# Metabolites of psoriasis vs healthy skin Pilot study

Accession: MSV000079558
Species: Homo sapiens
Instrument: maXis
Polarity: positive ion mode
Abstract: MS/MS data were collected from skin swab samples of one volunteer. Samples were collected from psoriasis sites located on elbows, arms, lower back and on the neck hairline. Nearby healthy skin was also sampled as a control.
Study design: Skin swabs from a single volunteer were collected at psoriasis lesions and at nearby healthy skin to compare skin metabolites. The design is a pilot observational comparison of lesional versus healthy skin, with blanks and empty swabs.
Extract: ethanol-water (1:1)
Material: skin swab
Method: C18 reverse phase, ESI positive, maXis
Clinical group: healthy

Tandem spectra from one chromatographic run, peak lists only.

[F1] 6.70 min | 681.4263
131.092 33
153.134 31
189.121 30
197.122 30
223.135 31
243.164 35
258.122 33
366.246 31
587.382 32
679.383 45
679.401 39
679.422 33
679.451 43
681.436 100

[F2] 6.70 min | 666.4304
89.061 50
137.133 61
151.114 57
177.113 56
179.151 52
180.107 55
184.073 65
193.128 50
203.141 50
473.293 55
497.250 52
648.371 51
663.454 100
664.461 96

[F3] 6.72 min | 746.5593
95.044 22
133.085 21
134.091 21
141.166 23
191.105 20
227.129 23
274.141 20
313.212 28
358.357 20
416.235 21
441.275 21
507.382 23
547.338 24
746.560 100

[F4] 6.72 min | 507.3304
89.060 80
125.132 52
133.084 50
133.100 50
141.130 50
163.120 51
171.104 49
210.119 49
243.155 53
423.185 50
489.360 51
498.859 86
502.339 50
507.335 100

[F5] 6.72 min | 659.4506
118.095 46
145.104 77
185.096 53
189.124 60
205.141 51
220.146 51
221.168 68
323.251 78
424.339 51
453.338 100
471.348 70
622.445 49
627.414 51
641.474 47

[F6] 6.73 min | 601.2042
102.934 7
133.087 17
137.100 7
189.016 7
233.078 11
245.128 7
251.178 7
260.138 7
413.169 7
415.251 9
453.340 9
479.153 9
599.381 10
601.204 100

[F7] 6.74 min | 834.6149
89.061 21
118.093 23
133.086 40
173.127 21
241.200 21
245.140 23
295.239 35
395.316 23
573.326 21
607.267 21
780.525 23
799.576 24
832.532 21
834.612 100

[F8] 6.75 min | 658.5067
113.132 25
133.085 49
137.132 17
175.101 19
177.110 23
189.128 24
270.159 21
453.343 23
467.319 18
469.340 21
640.415 19
641.472 20
642.472 20
658.509 100

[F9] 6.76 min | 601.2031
133.085 17
140.143 12
150.065 11
175.153 11
177.114 14
215.084 11
223.171 11
233.079 17
309.196 11
323.186 11
381.099 36
382.093 16
479.168 31
601.204 100

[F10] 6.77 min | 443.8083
139.111 74
149.136 75
155.096 78
188.104 93
232.124 82
249.147 71
276.093 75
296.695 74
351.199 73
408.318 89
425.329 100
435.296 86
439.947 76
443.802 75

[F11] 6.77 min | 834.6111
95.084 21
99.119 24
102.062 22
127.149 31
133.082 31
177.113 28
184.071 27
310.186 24
470.335 22
618.913 23
741.143 21
816.554 25
831.449 25
834.610 100

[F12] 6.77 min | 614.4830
85.101 11
89.061 10
111.118 12
127.157 9
133.085 15
139.076 9
159.125 13
227.135 14
236.145 10
327.200 10
441.299 11
597.457 20
598.460 10
614.479 100

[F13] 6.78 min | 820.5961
133.083 18
135.101 13
161.128 11
177.116 28
245.139 13
264.902 12
313.208 15
334.673 12
341.284 11
475.224 12
487.168 16
798.491 12
817.489 24
820.595 100

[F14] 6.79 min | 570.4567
85.091 12
103.041 18
127.151 12
133.087 28
177.116 23
195.135 14
221.138 19
314.127 12
387.232 13
533.340 13
553.430 31
554.436 14
567.343 12
570.454 100

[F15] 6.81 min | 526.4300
125.098 40
133.092 28
177.115 43
183.151 24
189.109 40
217.154 26
227.131 38
327.201 26
343.215 24
507.355 39
508.377 40
509.343 30
509.407 100
526.430 97

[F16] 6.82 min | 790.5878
89.076 30
133.086 45
179.108 27
179.129 29
183.102 27
205.118 27
213.109 35
221.156 32
313.275 27
333.300 27
489.254 27
658.805 27
787.455 34
790.588 100

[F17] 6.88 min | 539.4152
89.060 97
108.087 46
133.086 100
163.153 43
177.099 45
221.215 59
301.143 43
301.315 53
340.322 50
453.286 45
496.397 60
498.492 51
537.335 70
537.794 43

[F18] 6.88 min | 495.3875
89.059 62
91.078 37
93.073 38
133.084 83
169.193 40
177.113 100
213.263 38
221.149 54
222.144 56
239.152 44
257.249 84
303.282 44
493.321 46
493.355 41

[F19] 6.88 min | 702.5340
89.059 18
102.062 23
163.124 23
177.111 19
214.118 20
261.194 19
343.215 19
357.319 24
369.174 21
503.304 30
555.456 24
685.504 22
699.407 21
702.535 100

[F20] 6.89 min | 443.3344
97.068 7
109.063 7
113.130 8
121.102 8
125.098 8
175.109 7
185.142 7
223.132 7
308.284 7
350.233 7
368.738 9
423.386 13
441.331 9
443.334 100

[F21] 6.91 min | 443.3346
103.051 4
125.060 4
137.133 3
146.148 3
157.103 3
201.140 3
239.171 3
241.077 3
297.216 4
299.142 3
314.173 4
433.736 4
441.340 4
443.334 100

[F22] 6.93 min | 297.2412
135.117 6
163.153 7
168.945 7
182.154 5
183.105 5
185.085 6
209.190 7
261.091 7
271.852 6
279.233 6
280.008 7
281.147 8
295.147 6
297.242 100

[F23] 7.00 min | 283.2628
93.073 80
105.069 76
111.116 100
149.129 86
167.138 67
168.106 97
187.786 64
223.123 98
232.939 73
243.196 61
247.249 67
249.137 88
265.248 61
266.152 91

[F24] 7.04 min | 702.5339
127.119 12
133.081 20
133.101 9
176.122 9
177.115 25
193.102 9
351.201 9
354.270 9
388.194 9
442.202 9
685.500 20
686.516 9
700.407 11
702.536 100

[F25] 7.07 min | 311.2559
95.088 14
97.103 13
113.147 20
117.088 10
121.108 14
148.120 11
211.143 10
219.872 9
243.168 17
245.069 8
247.249 8
268.176 18
282.324 11
311.257 100

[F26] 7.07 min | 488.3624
89.061 12
122.106 14
149.134 16
284.064 13
285.107 15
309.693 12
322.162 15
347.719 13
393.373 14
397.279 12
446.363 12
469.335 12
484.368 13
488.363 100

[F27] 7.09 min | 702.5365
95.086 41
96.087 49
179.100 44
227.124 69
263.257 67
307.179 41
387.266 60
397.228 53
503.310 45
519.825 47
686.511 56
699.400 51
700.440 60
702.532 100

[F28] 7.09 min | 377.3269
89.059 50
133.092 56
195.124 100
203.133 55
206.896 55
245.221 52
250.092 42
264.081 43
276.129 48
335.095 42
358.180 43
360.245 45
368.693 51
377.330 76

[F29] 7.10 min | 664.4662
137.095 21
167.110 31
217.154 24
234.197 26
311.273 21
343.326 26
405.323 20
445.259 26
465.281 20
511.262 20
538.403 25
653.244 21
657.417 21
664.463 100

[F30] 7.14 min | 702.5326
95.048 18
131.090 16
203.071 16
227.132 19
305.193 17
328.145 16
371.309 18
388.233 17
651.447 17
685.509 28
699.442 23
699.947 16
700.424 24
702.535 100

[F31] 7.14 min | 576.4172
187.059 38
211.126 39
247.174 41
249.112 43
255.268 41
291.307 38
303.276 38
385.317 38
388.218 41
496.484 43
538.358 41
573.455 42
574.432 45
576.419 100

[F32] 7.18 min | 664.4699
101.061 14
180.019 12
193.119 11
242.121 11
265.187 13
270.179 12
345.214 12
379.273 13
526.769 13
639.185 15
661.422 24
661.529 11
662.374 14
664.465 100

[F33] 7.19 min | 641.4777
83.086 77
131.071 88
133.107 84
201.168 85
211.141 68
259.148 90
265.174 74
273.210 75
351.224 95
439.373 79
459.286 100
497.290 71
627.355 69
639.454 86

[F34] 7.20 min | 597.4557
89.058 100
99.042 59
101.061 54
125.058 56
133.086 78
137.133 56
219.127 59
315.296 84
389.241 55
409.342 91
412.196 61
415.255 80
553.422 60
597.452 86

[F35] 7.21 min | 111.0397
98.512 100
99.960 11
100.837 9

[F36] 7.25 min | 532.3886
81.069 17
167.069 23
191.107 18
223.135 16
233.079 16
279.097 16
289.180 22
385.336 18
386.316 19
400.184 17
435.302 16
467.331 18
506.325 18
532.393 100

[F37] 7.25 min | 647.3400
89.069 13
140.070 11
149.133 13
165.106 11
199.171 12
203.096 12
207.105 12
240.179 11
294.280 13
347.271 11
371.213 12
527.395 20
645.400 19
647.340 100

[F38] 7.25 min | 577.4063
171.085 26
203.113 33
289.261 28
329.208 24
335.233 28
346.283 22
361.170 25
367.267 22
397.344 69
398.353 28
493.343 22
498.319 23
501.377 35
575.406 100

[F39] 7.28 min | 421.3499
89.059 100
101.071 44
131.074 48
133.087 46
164.109 42
171.138 50
224.122 44
227.135 45
250.904 48
255.240 48
305.182 45
333.282 44
359.298 47
421.356 64

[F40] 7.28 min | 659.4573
115.114 59
127.112 61
139.149 60
140.079 62
151.124 57
279.183 58
317.200 60
421.331 61
433.339 75
435.356 59
453.335 100
474.106 57
641.438 61
656.498 62

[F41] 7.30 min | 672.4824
80.946 66
165.098 62
210.122 67
229.063 69
237.151 65
366.208 78
381.288 62
407.322 60
481.336 77
513.288 80
619.398 69
661.420 70
669.471 100
672.492 93

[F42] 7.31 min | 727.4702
139.076 57
196.119 67
227.134 73
269.229 56
303.203 50
311.220 45
318.753 50
393.220 45
395.213 54
436.365 48
539.319 45
569.491 44
724.469 58
725.472 100

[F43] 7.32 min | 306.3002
89.061 49
93.073 43
95.082 48
107.071 79
110.112 54
123.119 39
131.083 40
137.133 41
151.150 33
153.161 38
213.182 39
228.122 41
231.065 32
289.277 100

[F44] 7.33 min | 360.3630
99.046 46
105.029 56
106.039 38
142.077 32
145.078 50
163.077 81
177.058 60
186.103 33
251.247 52
252.241 44
286.105 48
317.111 27
325.202 52
360.360 100

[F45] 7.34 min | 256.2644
103.075 11
114.135 17
153.127 3
163.082 14
185.150 13
222.228 9
224.149 19
226.178 10
238.046 9
242.734 14
245.153 12
251.900 8
256.266 100

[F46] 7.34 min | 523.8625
89.061 100
102.064 58
109.063 71
133.087 58
151.114 60
199.143 69
211.132 72
232.136 66
252.168 57
283.261 59
305.756 60
365.260 57
513.376 67
513.883 58

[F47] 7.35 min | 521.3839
89.061 71
127.150 52
133.090 100
155.101 65
163.153 55
210.115 61
227.084 65
286.711 65
308.236 55
480.674 53
512.863 51
513.364 55
515.345 69
519.353 74

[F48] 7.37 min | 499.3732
89.059 54
133.091 51
146.093 48
177.115 100
329.296 60
384.234 48
394.277 50
395.215 56
446.250 50
480.401 52
491.356 87
492.350 54
494.334 82
497.361 52

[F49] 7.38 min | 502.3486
89.060 51
89.074 48
162.123 64
171.073 55
177.112 52
188.103 100
205.041 51
212.130 77
339.132 46
391.999 55
403.252 54
469.366 56
482.851 49
493.841 52

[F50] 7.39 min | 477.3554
89.057 67
102.068 88
111.074 53
111.117 51
133.085 74
159.115 47
161.117 47
188.104 51
243.149 70
276.281 47
373.214 56
468.850 51
471.322 100
471.832 59

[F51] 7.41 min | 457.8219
83.084 46
124.085 62
133.088 73
144.081 44
151.084 50
177.116 44
199.121 46
206.133 46
340.213 53
351.207 52
446.830 74
449.305 100
449.804 80
450.286 46

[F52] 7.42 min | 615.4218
124.126 27
125.025 22
167.105 19
193.122 19
207.176 19
226.959 22
253.138 19
343.039 20
354.241 20
397.394 20
441.350 22
479.228 20
612.511 21
615.420 100

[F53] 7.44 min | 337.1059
95.009 22
219.030 27
223.165 28
275.278 23
291.259 27
294.174 20
297.144 18
318.912 24
321.272 16
324.185 25
324.267 18
335.263 17
335.325 18
337.104 100

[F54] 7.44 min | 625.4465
111.078 73
119.052 57
156.100 58
181.088 59
221.138 69
245.134 51
393.348 53
415.261 56
419.327 92
437.343 59
440.354 62
591.409 63
607.409 100
625.438 100

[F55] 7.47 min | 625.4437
134.146 30
147.112 51
177.060 37
219.135 30
241.160 39
393.351 42
419.324 62
437.350 42
607.429 64
607.522 33
622.410 39
623.430 39
623.470 41
625.437 100

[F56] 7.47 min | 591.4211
81.923 7
125.096 5
147.079 5
157.095 5
189.095 6
239.222 5
409.906 6
411.362 100
412.365 22
412.490 6
413.371 7
469.249 6
589.423 25
591.420 29

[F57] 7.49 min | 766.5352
153.070 12
192.120 19
195.146 16
209.161 13
219.141 12
223.147 15
278.138 12
357.041 13
395.245 12
412.365 15
475.263 12
747.560 13
764.470 13
766.539 100

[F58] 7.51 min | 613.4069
89.057 38
177.116 37
190.130 38
233.112 36
259.167 35
310.176 43
317.278 43
327.195 33
422.274 37
427.277 36
610.711 39
611.357 44
611.480 61
613.411 100

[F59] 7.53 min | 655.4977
89.053 60
99.116 58
175.100 66
175.121 100
195.132 58
221.152 63
227.174 54
241.234 77
271.180 54
285.235 54
431.297 54
636.420 57
653.448 65
655.494 84

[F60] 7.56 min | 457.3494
91.053 24
109.069 28
125.101 35
141.132 26
143.090 25
149.163 28
164.175 25
183.105 28
189.167 27
259.216 28
439.337 36
439.392 29
455.347 36
457.353 100

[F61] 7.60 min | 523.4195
83.046 60
89.059 45
133.086 85
136.052 46
161.102 45
177.110 64
235.150 46
240.158 65
242.263 54
285.281 95
327.208 53
329.306 56
521.386 50
523.417 100

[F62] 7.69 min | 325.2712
121.100 8
123.081 10
141.090 6
150.133 8
154.093 9
162.103 11
163.155 9
177.110 8
273.960 7
279.316 11
309.196 8
325.272 100

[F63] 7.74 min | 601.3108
159.023 5
179.070 12
259.034 8
270.804 4
284.282 4
315.100 17
427.363 5
471.169 7
498.657 4
527.237 7
528.240 5
545.248 12
599.356 5
601.312 100

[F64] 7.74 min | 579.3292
145.121 24
180.989 94
188.999 30
216.991 34
235.005 58
244.987 19
262.997 100
319.058 33
449.197 21
450.204 28
505.254 20
523.282 20
577.399 41
579.323 40

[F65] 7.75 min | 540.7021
81.073 39
89.059 100
117.095 44
123.037 44
133.086 69
133.103 49
149.134 40
192.106 54
275.164 48
279.815 51
333.170 39
478.263 40
525.406 43
533.383 43

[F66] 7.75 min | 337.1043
95.912 3
123.077 20
205.192 17
221.050 20
227.177 19
237.057 25
272.879 19
285.094 26
319.293 24
321.278 20
321.316 27
335.172 37
335.256 24
337.106 100

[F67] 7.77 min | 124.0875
100.030 50
101.527 41
124.087 100

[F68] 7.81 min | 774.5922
89.061 33
121.098 36
177.112 51
222.121 34
227.003 45
285.241 37
303.144 35
431.206 36
435.327 41
513.314 32
546.339 32
757.565 36
772.506 40
774.592 100

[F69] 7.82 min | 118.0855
113.185 17
118.085 100

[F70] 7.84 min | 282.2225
96.042 8
139.074 17
191.872 18
211.135 19
211.193 16
242.247 22
280.261 12
282.221 100

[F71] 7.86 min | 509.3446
119.090 50
148.120 36
168.103 29
187.151 35
215.105 31
245.230 37
257.187 35
299.300 34
308.128 38
313.273 31
341.251 30
356.696 35
365.159 30
509.340 100

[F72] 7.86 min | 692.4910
159.118 14
167.110 12
189.162 12
231.216 14
299.256 16
395.316 13
417.225 12
554.393 13
568.846 13
689.482 20
689.528 18
690.416 12
690.498 19
692.497 100

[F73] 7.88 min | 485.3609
95.084 34
109.104 32
137.131 45
162.808 26
175.980 26
179.180 28
191.182 31
213.112 35
229.195 29
423.325 31
439.358 29
469.356 32
483.343 36
485.361 100

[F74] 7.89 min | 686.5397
169.094 44
172.119 53
175.071 54
247.172 48
255.291 50
271.252 50
307.155 44
341.204 56
361.238 44
469.353 48
587.363 53
603.321 45
603.428 44
683.463 100

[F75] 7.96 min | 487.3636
121.063 55
121.104 49
127.072 47
145.112 52
172.117 45
175.108 50
239.161 52
312.681 44
348.677 45
449.367 51
451.379 47
469.348 100
480.944 45
485.365 59

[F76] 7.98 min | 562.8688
106.051 72
110.106 66
137.131 67
163.109 79
175.071 80
232.124 72
302.220 71
312.266 67
439.248 69
551.359 99
551.390 91
552.896 66
559.885 100
560.374 72

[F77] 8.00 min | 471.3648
81.069 10
109.105 11
115.077 9
155.103 10
173.096 12
177.113 10
269.271 10
277.091 11
375.353 10
413.767 10
454.333 10
455.332 9
469.346 13
471.364 100

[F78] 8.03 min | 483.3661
89.060 61
97.062 33
102.069 33
125.099 37
133.086 55
147.125 35
151.185 35
169.089 37
169.200 31
289.741 32
361.276 31
373.211 32
481.374 58
483.370 100

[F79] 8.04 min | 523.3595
89.061 4
153.060 6
190.114 4
209.079 7
211.095 5
229.138 5
257.255 4
313.271 7
369.835 4
382.423 5
496.333 4
507.713 4
521.344 54
523.362 100

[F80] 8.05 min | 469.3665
89.060 72
109.099 69
133.085 54
133.107 63
137.132 60
177.114 60
179.176 58
232.129 81
340.216 56
351.201 74
351.701 53
409.350 58
463.323 100
469.366 92

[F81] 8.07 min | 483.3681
97.103 34
123.077 10
125.098 39
126.958 10
135.119 10
189.116 18
227.129 24
320.872 10
339.224 10
339.286 12
444.253 10
478.310 10
481.354 19
483.367 100

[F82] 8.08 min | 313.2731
97.099 21
209.118 23
213.115 30
244.848 27
256.263 18
261.220 24
263.077 31
277.201 32
279.240 19
280.191 29
295.198 17
297.124 32
311.318 20
313.271 100

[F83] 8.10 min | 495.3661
97.105 37
151.109 30
153.134 35
161.128 29
163.112 37
226.112 29
290.324 30
296.193 30
492.344 30
493.346 52
493.354 48
493.372 31
493.432 33
495.367 100

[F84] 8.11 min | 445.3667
83.086 28
160.125 35
173.130 35
184.129 28
221.236 30
227.161 28
274.168 32
275.285 38
289.296 29
294.945 29
329.247 60
425.378 35
427.358 63
445.366 100

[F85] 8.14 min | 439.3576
95.088 53
123.119 90
137.133 62
165.165 42
179.178 83
187.153 52
201.161 52
212.144 34
215.181 54
259.171 43
289.216 37
393.355 45
405.351 41
439.354 100

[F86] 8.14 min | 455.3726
123.079 17
123.119 16
125.096 16
137.128 17
174.139 20
199.152 16
227.171 20
232.121 22
265.255 16
311.287 16
401.331 17
437.373 26
438.342 18
455.372 100

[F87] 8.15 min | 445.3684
95.049 62
105.077 58
111.079 100
117.086 54
153.090 90
197.084 56
217.987 68
239.124 70
329.314 59
337.268 57
343.278 54
356.261 65
409.376 54
412.370 68

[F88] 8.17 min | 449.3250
85.112 25
99.080 18
99.116 24
116.084 18
145.124 31
216.984 29
257.187 26
277.201 18
309.109 19
413.069 20
413.250 21
423.317 21
447.330 19
449.321 100

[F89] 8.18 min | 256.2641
102.105 9
115.966 5
133.089 11
150.806 9
173.995 4
174.113 12
181.091 9
228.813 14
230.890 16
233.905 9
238.249 5
242.001 9
251.907 7
256.265 100

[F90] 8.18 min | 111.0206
79.020 100
98.009 62
100.018 82
100.975 23

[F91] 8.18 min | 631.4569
122.104 39
123.116 39
149.129 58
163.158 40
211.152 59
277.191 58
380.341 50
425.348 99
426.348 44
443.353 94
549.438 40
628.454 51
628.499 47
631.456 100
